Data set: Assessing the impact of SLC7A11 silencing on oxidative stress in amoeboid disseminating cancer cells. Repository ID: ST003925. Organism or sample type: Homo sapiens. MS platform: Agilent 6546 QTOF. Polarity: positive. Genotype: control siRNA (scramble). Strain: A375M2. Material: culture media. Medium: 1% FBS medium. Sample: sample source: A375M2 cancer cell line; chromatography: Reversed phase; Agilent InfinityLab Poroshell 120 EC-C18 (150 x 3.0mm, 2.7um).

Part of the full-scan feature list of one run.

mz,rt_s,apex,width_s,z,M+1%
213.121,466,2.8e4,9,-,-
236.898,466,2.6e4,5,-,-
169.132,466,2.2e4,7,-,-
102.925,466,1.9e4,8,-,-
198.939,466,1.6e4,6,-,-
311.123,466,1.4e4,4,1,27
311.129,466,1.1e4,10,-,-
298.868,466,1.0e4,5,-,-
477.108,466,1.0e4,5,-,-
246.933,466,9.6e3,7,-,-
218.938,466,9.4e3,9,-,-
279.063,466,9.3e3,4,-,-
140.949,466,8.9e3,7,-,-
769.052,466,8.8e3,5,-,-
182.079,466,8.5e3,5,-,-
477.006,466,8.4e3,5,-,-
376.891,466,6.3e3,7,-,-
566.842,466,6.2e3,6,-,-
503.206,466,6.0e3,4,-,-
122.070,467,2.8e4,6,-,-
285.080,467,1.9e4,10,-,-
455.026,467,1.4e4,8,-,-
412.860,467,1.4e4,16,-,-
350.117,467,8.8e3,11,-,-
262.162,467,7.9e3,6,-,-
186.074,467,7.4e3,7,-,-
334.109,467,7.3e3,5,-,-
281.104,467,6.1e3,4,-,-
137.044,468,4.6e4,8,1,8
247.085,468,3.2e4,18,1,13
486.121,468,3.2e4,5,1,18
404.190,468,1.7e4,6,1,32
180.086,468,1.4e4,7,-,-
275.108,468,1.2e4,6,-,-
165.029,468,8.9e3,11,-,-
508.103,468,7.9e3,7,-,-
251.075,469,1.1e4,6,-,-
718.950,469,9.0e3,9,-,-
558.954,469,8.2e3,8,-,-
696.968,469,8.0e3,9,-,-
428.164,469,7.2e3,4,-,-
579.144,469,6.9e3,6,-,-
521.006,470,4.3e4,8,1,13
306.096,470,3.3e4,8,-,-
202.051,470,3.1e4,8,-,-
184.041,470,2.3e4,8,1,16
657.151,470,2.2e4,6,1,27
651.134,470,2.1e4,6,1,27
269.054,470,2.1e4,8,-,-
260.089,470,1.7e4,8,-,-
131.037,470,1.6e4,9,-,-
444.140,470,1.6e4,6,1,27
679.133,470,1.5e4,5,-,-
494.144,470,1.4e4,8,1,42
160.041,470,1.4e4,8,-,-
336.150,470,1.2e4,8,-,-
532.102,470,1.2e4,8,-,-
133.052,470,1.2e4,9,-,-
429.231,470,1.1e4,8,-,-
527.020,470,1.1e4,6,-,-
127.061,470,1.0e4,9,-,-
183.057,470,9.4e3,7,-,-
549.003,470,9.2e3,8,-,-
505.030,470,9.2e3,7,-,-
579.151,470,8.8e3,5,-,-
326.075,470,8.7e3,8,-,-
261.073,470,8.5e3,7,-,-
635.393,470,8.0e3,4,-,-
673.116,470,7.9e3,5,-,-
570.987,470,7.5e3,6,-,-
585.152,470,7.4e3,6,-,-
609.216,470,6.6e3,5,-,-
855.094,470,6.4e3,5,-,-
740.931,470,6.4e3,8,-,-
827.096,470,6.2e3,6,-,-
385.241,471,3.4e4,5,1,27
542.988,471,1.9e4,8,-,-
485.354,471,1.4e4,4,-,-
106.064,471,1.2e4,12,-,-
407.223,471,1.2e4,6,-,-
564.970,471,1.2e4,8,-,-
538.120,471,8.3e3,8,-,-
227.101,472,1.9e4,4,-,-
106.072,472,1.5e4,12,-,-
249.082,472,7.6e3,6,-,-
320.078,472,6.9e3,8,-,-
339.123,473,2.8e4,5,1,11
390.130,473,1.6e4,6,-,-
383.189,473,1.4e4,5,-,-
593.089,473,1.3e4,6,-,-
319.134,473,1.3e4,5,-,-
223.049,473,9.4e3,7,-,-
682.074,473,8.3e3,7,-,-
106.041,473,6.7e3,11,-,-
358.116,474,2.0e4,8,1,23
506.112,474,1.6e4,6,-,-
599.104,474,8.1e3,9,-,-
190.051,474,7.5e3,6,-,-
156.010,474,7.2e3,7,-,-
534.187,475,4.0e4,9,1,35
204.032,475,3.3e4,11,1,12
401.975,475,1.8e4,11,-,-
391.090,475,1.3e4,9,-,-
148.074,475,1.2e4,12,-,-
364.016,475,1.2e4,12,1,37
556.164,475,1.1e4,8,-,-
423.957,475,8.1e3,4,-,-
540.190,475,7.3e3,9,-,-
417.942,475,7.0e3,11,-,-
385.081,475,6.4e3,9,-,-
572.134,475,6.4e3,8,-,-
385.998,475,6.3e3,10,-,-
210.048,476,3.7e4,5,1,9
104.048,476,2.3e4,12,-,-
101.037,476,2.3e4,12,-,-
518.209,476,2.2e4,9,1,46
283.070,476,2.2e4,4,-,-
117.056,476,2.1e4,12,-,-
220.933,476,2.1e4,15,-,-
353.132,476,2.0e4,10,-,-
567.053,476,1.4e4,9,-,-
242.915,476,1.4e4,11,-,-
204.040,476,1.3e4,7,-,-
369.122,476,1.3e4,6,-,-
397.108,476,1.1e4,9,-,-
353.143,476,1.0e4,4,-,-
531.083,476,8.9e3,10,-,-
589.036,476,8.7e3,4,-,-
354.134,476,8.5e3,9,-,-
545.071,476,8.3e3,10,-,-
234.059,476,8.1e3,12,-,-
456.823,476,6.9e3,5,-,-
190.016,476,6.7e3,11,-,-
578.146,476,6.6e3,9,-,-
202.923,476,6.5e3,17,-,-
577.936,476,6.0e3,10,-,-
198.951,477,2.6e4,19,-,-
407.162,477,1.8e4,4,-,-
445.121,477,1.1e4,4,-,-
869.197,477,6.7e3,7,-,-
414.075,477,6.1e3,14,-,-
258.072,478,4.1e4,5,1,17
483.188,478,2.1e4,4,-,-
116.033,478,1.9e4,4,-,-
456.006,478,1.8e4,5,-,-
224.087,478,1.6e4,5,-,-
160.095,478,1.3e4,4,-,-
653.133,478,1.3e4,5,-,-
156.100,478,1.1e4,6,-,-
113.058,478,1.1e4,4,-,-
146.059,478,8.5e3,14,-,-
440.040,478,8.2e3,4,-,-
471.971,478,7.2e3,6,-,-
420.038,478,6.4e3,5,-,-
631.967,478,6.2e3,6,-,-
753.219,479,2.4e4,5,-,-
128.001,479,1.7e4,6,-,-
150.076,479,1.3e4,6,-,-
418.048,479,1.3e4,5,-,-
296.131,479,1.2e4,9,-,-
929.180,479,1.0e4,4,-,-
320.119,479,8.3e3,8,-,-
737.244,479,7.8e3,4,-,-
200.090,479,6.7e3,7,-,-
710.073,480,3.8e4,5,1,21
261.088,480,3.1e4,9,1,14
376.143,480,2.8e4,8,1,22
847.216,480,2.5e4,7,1,37
411.220,480,2.2e4,7,1,26
517.143,480,2.1e4,5,-,-
991.320,480,2.0e4,4,-,-
1013.300,480,1.4e4,4,-,-
716.088,480,1.4e4,5,-,-
732.054,480,1.3e4,5,-,-
350.096,480,1.2e4,5,-,-
694.102,480,1.1e4,4,-,-
907.240,480,9.5e3,7,1,43
658.214,480,9.2e3,5,-,-
355.083,480,8.5e3,5,-,-
366.121,480,8.3e3,4,-,-
886.034,480,7.4e3,4,-,-
748.019,480,6.6e3,10,-,-
562.110,480,6.4e3,4,-,-
1205.228,480,6.1e3,4,-,-
110.059,481,3.4e4,5,-,-
262.040,481,3.1e4,6,-,-
158.959,481,2.5e4,5,-,-
114.090,481,2.4e4,5,-,-
101.070,481,2.3e4,5,-,-
490.111,481,2.3e4,4,-,-
540.126,481,2.3e4,4,-,-
339.087,481,1.7e4,7,-,-
181.095,481,1.7e4,5,-,-
118.919,481,1.7e4,7,-,-
193.132,481,1.5e4,4,-,-
424.112,481,1.1e4,5,-,-
176.970,481,9.9e3,5,-,-
433.203,481,8.3e3,5,-,-
380.086,481,6.6e3,8,-,-
478.153,482,2.8e4,8,1,25
115.085,482,1.5e4,4,-,-
141.101,482,1.4e4,4,-,-
110.095,482,1.3e4,4,-,-
233.057,482,1.2e4,6,-,-
392.149,482,9.1e3,5,-,-
548.186,482,6.9e3,8,-,-
931.295,483,4.5e4,3,1,40
474.087,483,3.4e4,5,-,-
383.189,483,3.2e4,4,1,27
909.219,483,2.9e4,4,1,36
269.054,483,1.5e4,4,-,-
199.069,483,8.7e3,18,-,-
457.119,483,8.4e3,3,-,-
742.229,483,8.3e3,3,-,-
159.029,484,2.3e4,20,-,-
127.061,484,1.8e4,23,-,-
247.072,484,1.4e4,21,-,-
142.031,484,9.5e3,23,-,-
239.082,484,8.8e3,12,-,-
434.137,484,8.3e3,20,-,-
377.116,484,7.8e3,9,-,-
1526.457,484,6.0e3,11,-,-
212.045,485,1.1e4,5,-,-
376.114,488,3.1e4,10,-,-
436.385,488,1.6e4,8,-,-
160.021,488,1.4e4,20,-,-
313.082,488,1.4e4,20,-,-
230.046,488,1.3e4,25,-,-
1307.900,488,1.2e4,17,1,26
871.328,489,2.8e4,7,-,-
433.135,489,2.6e4,21,-,-
1306.903,489,2.2e4,18,1,36
277.115,489,1.9e4,5,-,-
259.105,489,1.7e4,4,-,-
304.093,489,8.4e3,21,-,-
853.275,489,6.0e3,3,-,-
853.259,490,9.9e3,5,-,-
440.152,490,7.6e3,18,-,-
331.112,495,1.6e4,21,1,21
213.039,496,1.8e4,22,-,-
148.063,496,6.7e3,10,-,-
1523.968,497,2.7e4,18,2,117
133.052,498,6.8e3,11,-,-
1305.399,498,6.6e3,18,-,-
306.096,499,4.5e4,21,-,-
870.269,499,3.9e4,20,-,-
289.087,499,3.8e4,12,-,-
186.056,499,3.3e4,12,1,16
260.088,499,1.4e4,25,-,-
289.069,499,1.1e4,18,-,-
131.037,499,1.1e4,18,-,-
261.072,499,8.0e3,9,-,-
130.049,500,3.1e4,18,-,-
184.041,500,2.5e4,21,-,-
202.051,500,2.4e4,22,-,-
160.041,500,1.3e4,18,-,-
1482.365,500,1.1e4,5,1,73
418.447,500,1.1e4,9,2,42
1344.348,500,1.1e4,5,1,55
1328.379,500,1.0e4,5,1,62
1000.309,500,9.9e3,7,1,45
214.032,500,8.0e3,20,-,-
372.123,501,4.4e4,9,-,-
259.094,501,3.6e4,9,1,18
135.054,501,3.2e4,8,-,-
185.036,501,3.0e4,9,1,13
909.217,501,2.8e4,6,1,42
418.370,501,2.7e4,8,-,-
853.259,501,2.4e4,6,1,35
187.052,501,2.0e4,9,-,-
1047.231,501,1.8e4,6,1,36
1288.391,501,1.8e4,5,1,49
266.093,501,1.6e4,10,-,-
129.064,501,1.5e4,10,-,-
1085.178,501,1.1e4,6,1,34
1069.211,501,9.1e3,8,1,33
141.047,501,8.7e3,9,-,-
185.045,501,6.9e3,7,-,-
418.543,501,6.7e3,8,3,78
457.123,501,6.2e3,8,-,-
420.236,502,2.7e4,4,-,-
615.166,502,2.6e4,7,1,22
293.081,502,1.7e4,8,1,18
139.031,502,1.5e4,9,-,-
835.249,502,1.3e4,5,1,41
418.423,502,1.1e4,7,3,55
215.046,502,1.0e4,7,-,-
457.118,502,8.3e3,28,-,-
418.493,502,8.0e3,8,3,83
418.570,502,7.9e3,9,3,59
418.768,502,7.5e3,6,-,-
650.048,503,4.4e4,17,1,23
327.152,503,2.9e4,6,1,20
875.240,503,1.6e4,8,1,38
418.396,503,1.5e4,8,2,31
232.162,503,1.1e4,10,-,-
418.419,503,1.0e4,10,3,57
418.470,503,9.9e3,8,3,58
891.207,503,9.5e3,6,1,45
418.518,503,9.2e3,8,3,59
281.076,503,9.0e3,5,-,-
1029.229,503,8.1e3,6,-,-
1051.201,503,7.1e3,5,-,-
1067.166,503,7.0e3,5,-,-
737.124,503,6.9e3,9,-,-
291.131,503,6.5e3,6,-,-
418.677,503,6.1e3,8,-,-
632.037,504,1.6e4,6,-,-
456.076,504,1.5e4,6,-,-
587.162,504,1.3e4,5,1,35
100.111,504,1.2e4,10,-,-
281.097,504,1.1e4,6,-,-
462.091,504,8.4e3,5,-,-
136.059,504,6.5e3,9,-,-
687.994,504,6.3e3,23,-,-
197.988,505,1.5e4,18,-,-
169.132,505,1.1e4,15,-,-
547.169,505,7.6e3,9,-,-
826.009,505,6.9e3,16,-,-
496.163,505,6.7e3,19,-,-
229.152,506,2.5e4,7,1,14
297.139,506,2.1e4,5,-,-
275.157,506,1.1e4,6,-,-
188.090,506,8.3e3,6,-,-
142.085,506,7.5e3,5,-,-
379.194,506,7.4e3,7,-,-
877.274,507,2.9e4,6,1,45
899.254,507,1.3e4,6,1,46
269.111,507,1.1e4,8,-,-
397.204,507,9.8e3,7,-,-
235.117,507,8.8e3,14,-,-
155.080,507,8.3e3,18,-,-
915.222,507,8.3e3,8,1,51
618.104,507,6.9e3,5,-,-
883.278,508,4.6e4,5,1,43
628.021,508,3.4e4,5,3,110
656.054,508,3.1e4,7,1,24
480.097,508,2.8e4,10,1,23
106.039,508,2.8e4,6,-,-
177.062,508,2.3e4,7,-,-
905.260,508,1.9e4,5,1,41
635.349,508,1.8e4,5,3,107
125.539,508,1.3e4,7,-,-
290.100,508,1.1e4,7,1,31
132.042,508,1.1e4,6,-,-
140.000,508,9.8e3,7,-,-
119.035,508,9.7e3,6,-,-
267.095,508,9.2e3,6,-,-
121.990,508,8.0e3,11,-,-
246.932,508,7.7e3,20,-,-
921.227,508,7.6e3,6,-,-
255.131,508,7.4e3,6,-,-
1097.189,508,7.4e3,5,1,51
105.043,508,7.1e3,17,-,-
178.070,508,7.1e3,8,-,-
108.054,508,6.8e3,8,-,-
662.067,508,6.8e3,6,-,-
640.085,508,6.7e3,6,-,-
107.048,508,6.5e3,16,-,-
579.195,508,6.0e3,8,-,-
582.330,508,5.9e3,5,-,-
277.113,509,3.0e4,6,1,17
103.053,509,2.7e4,19,1,12
148.049,509,1.5e4,7,-,-
306.188,509,1.4e4,6,-,-
832.017,509,1.1e4,7,1,33
486.106,509,8.8e3,7,-,-
218.065,509,8.2e3,4,-,-
349.136,509,8.1e3,8,-,-
678.038,509,6.3e3,12,-,-
293.108,510,1.5e4,11,-,-
480.164,510,1.1e4,8,1,34
636.011,510,9.9e3,6,-,-
450.152,510,8.3e3,7,-,-
188.071,510,7.2e3,9,-,-
869.963,510,6.4e3,14,-,-
173.079,511,2.8e4,6,-,-
323.132,511,9.0e3,7,-,-
293.042,511,8.3e3,14,-,-
102.924,512,2.4e4,13,-,-
211.152,512,1.3e4,9,-,-
469.004,512,1.0e4,10,-,-
140.949,512,9.5e3,17,-,-
144.101,512,9.3e3,6,-,-
218.887,512,9.0e3,15,-,-
345.114,512,6.1e3,5,-,-
212.145,513,1.7e4,15,-,-
198.939,513,1.5e4,18,1,25
374.139,513,1.4e4,6,1,27
281.122,513,6.4e3,11,-,-
376.890,513,6.3e3,19,-,-
469.148,514,3.5e4,12,1,22
491.130,514,2.7e4,7,1,21
116.069,514,1.9e4,11,-,-
180.928,514,1.3e4,14,1,19
349.107,514,9.0e3,11,-,-
195.110,514,8.7e3,19,-,-
417.171,514,8.4e3,7,-,-
374.902,514,7.9e3,41,-,-
186.147,514,7.0e3,5,-,-
